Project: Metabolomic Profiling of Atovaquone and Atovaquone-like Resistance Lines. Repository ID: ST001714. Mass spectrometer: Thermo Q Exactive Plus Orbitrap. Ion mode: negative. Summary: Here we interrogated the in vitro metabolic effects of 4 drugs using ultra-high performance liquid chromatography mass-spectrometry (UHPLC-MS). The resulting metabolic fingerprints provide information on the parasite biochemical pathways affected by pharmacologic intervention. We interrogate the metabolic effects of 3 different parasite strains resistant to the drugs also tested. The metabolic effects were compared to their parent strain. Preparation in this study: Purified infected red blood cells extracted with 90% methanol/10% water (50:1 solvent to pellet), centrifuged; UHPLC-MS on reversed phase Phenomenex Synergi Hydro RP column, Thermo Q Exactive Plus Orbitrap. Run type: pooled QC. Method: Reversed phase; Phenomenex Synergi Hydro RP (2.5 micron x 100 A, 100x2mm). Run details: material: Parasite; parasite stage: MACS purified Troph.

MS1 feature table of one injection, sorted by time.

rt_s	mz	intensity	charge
432	194.983	1.1e5	-
432	292.860	9.8e4	-
433	96.834	6.9e5	-
433	194.919	5.9e5	-
433	96.990	4.3e5	-
433	97.106	3.2e5	-
433	97.105	3.1e5	-
433	194.559	2.8e5	3
433	96.983	2.8e5	-
433	195.333	1.3e5	-
433	300.909	1.3e5	-
434	96.952	4.4e5	-
434	194.897	2.0e5	-
434	406.955	1.1e5	-
434	257.079	1.1e5	-
434	202.932	9.6e4	-
434	194.927	6.3e5	-
434	308.978	3.5e5	-
434	220.943	2.6e5	-
434	176.919	1.5e5	-
435	292.973	2.1e5	-
435	96.986	4.9e5	-
435	397.889	1.1e5	-
436	194.898	1.6e5	-
436	194.972	2.3e5	-
436	197.002	1.0e5	-
437	174.947	6.7e5	-
437	122.966	3.0e5	-
437	96.834	2.9e5	-
437	261.028	2.6e5	-
437	133.014	2.5e5	-
437	730.021	1.0e5	-
438	428.847	1.4e5	-
438	269.923	1.1e5	-
438	291.989	9.9e4	-
438	304.230	9.7e4	-
439	119.035	2.5e5	-
439	261.028	1.9e5	-
439	722.989	1.8e5	-
439	172.134	1.6e5	-
439	319.043	1.5e5	-
439	191.073	1.2e5	-
439	417.020	1.1e5	-
439	174.113	1.8e5	-
439	748.907	1.8e5	-
439	625.012	1.3e5	-
439	527.035	1.2e5	-
439	249.978	1.1e5	-
440	650.930	5.0e5	-
440	574.935	2.0e5	-
440	213.007	9.9e4	-
440	115.921	6.0e5	-
440	100.933	4.8e5	-
440	160.935	3.3e5	-
440	617.029	1.9e5	-
440	330.870	1.4e5	-
440	582.067	1.2e5	-
441	154.975	5.1e5	-
441	124.962	2.9e5	-
441	143.971	2.8e5	-
441	386.114	1.7e5	-
441	162.931	1.6e5	-
442	190.971	4.7e5	-
442	141.976	4.1e5	-
442	188.975	3.4e5	-
442	139.038	3.1e5	-
442	237.061	2.9e5	-
442	189.974	2.7e5	-
442	222.938	2.2e5	-
442	348.158	1.9e5	-
442	170.964	1.5e5	-
442	252.952	1.5e5	-
442	168.969	1.4e5	-
442	310.202	7.6e5	1
442	119.032	4.7e5	-
442	117.036	3.7e5	-
442	133.014	3.3e5	-
442	85.008	3.3e5	-
442	273.218	2.3e5	-
442	186.965	2.1e5	-
442	137.043	2.1e5	-
442	187.978	1.8e5	-
442	107.013	1.7e5	-
442	204.124	1.6e5	-
442	362.929	1.6e5	-
442	108.012	1.4e5	-
442	234.135	1.3e5	-
442	94.981	1.1e5	-
442	235.119	1.1e5	-
442	118.036	1.1e5	-
442	327.169	1.0e5	-
443	345.276	7.3e5	1
443	264.952	6.5e5	-
443	191.020	4.8e5	1
443	88.988	4.2e5	-
443	211.010	3.6e5	1
443	109.008	2.5e5	1
443	251.071	2.3e5	-
443	149.043	2.1e5	-
443	129.015	2.0e5	-
